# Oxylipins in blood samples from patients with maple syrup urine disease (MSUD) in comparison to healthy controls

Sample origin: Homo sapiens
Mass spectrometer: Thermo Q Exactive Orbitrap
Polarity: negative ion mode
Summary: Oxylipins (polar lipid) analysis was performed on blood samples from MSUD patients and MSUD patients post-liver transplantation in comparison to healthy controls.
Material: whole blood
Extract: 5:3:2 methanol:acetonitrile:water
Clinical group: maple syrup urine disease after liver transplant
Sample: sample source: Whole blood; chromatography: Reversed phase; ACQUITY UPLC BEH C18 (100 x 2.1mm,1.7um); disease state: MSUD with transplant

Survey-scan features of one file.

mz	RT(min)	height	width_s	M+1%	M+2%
113.059	0.04	5.2e4	4	-	-
135.049	0.06	6.1e4	12	-	-
129.018	0.06	4.5e4	5	-	-
248.909	0.06	6.9e4	3	-	-
329.902	0.06	5.7e4	5	-	-
144.922	0.06	5.3e4	2	-	-
246.886	0.07	5.7e4	7	-	-
318.512	0.08	6.4e4	4	-	-
268.131	0.09	4.8e4	5	-	-
264.967	0.11	6.1e4	8	-	-
411.926	0.11	5.7e4	4	-	-
277.131	0.12	4.9e4	5	-	-
287.952	0.12	4.5e4	2	-	-
266.151	0.12	6.8e4	13	-	-
259.130	0.12	6.6e4	13	-	-
376.043	0.12	6.3e4	5	-	-
270.146	0.12	6.2e4	12	-	-
198.113	0.12	5.8e4	7	-	-
275.152	0.12	5.7e4	9	-	-
224.140	0.12	5.6e4	4	-	-
237.124	0.12	5.5e4	4	-	-
262.131	0.12	5.2e4	4	-	-
116.933	0.12	4.7e4	6	-	-
442.017	0.12	4.7e4	5	-	-
199.097	0.13	5.5e4	4	-	-
387.115	0.13	5.5e4	8	-	-
150.074	0.13	5.2e4	2	-	-
237.135	0.13	5.2e4	4	-	-
267.871	0.13	5.0e4	2	-	-
187.888	0.13	4.6e4	3	-	-
177.102	0.14	5.9e4	4	-	-
214.108	0.14	5.3e4	3	-	-
107.060	0.15	6.4e4	10	-	-
104.024	0.15	6.0e4	7	-	-
188.092	0.15	5.9e4	8	-	-
114.074	0.15	5.2e4	7	-	-
252.099	0.15	5.1e4	3	-	-
220.084	0.15	5.0e4	4	-	-
141.074	0.16	4.6e4	4	-	-
231.098	0.16	4.2e4	2	-	-
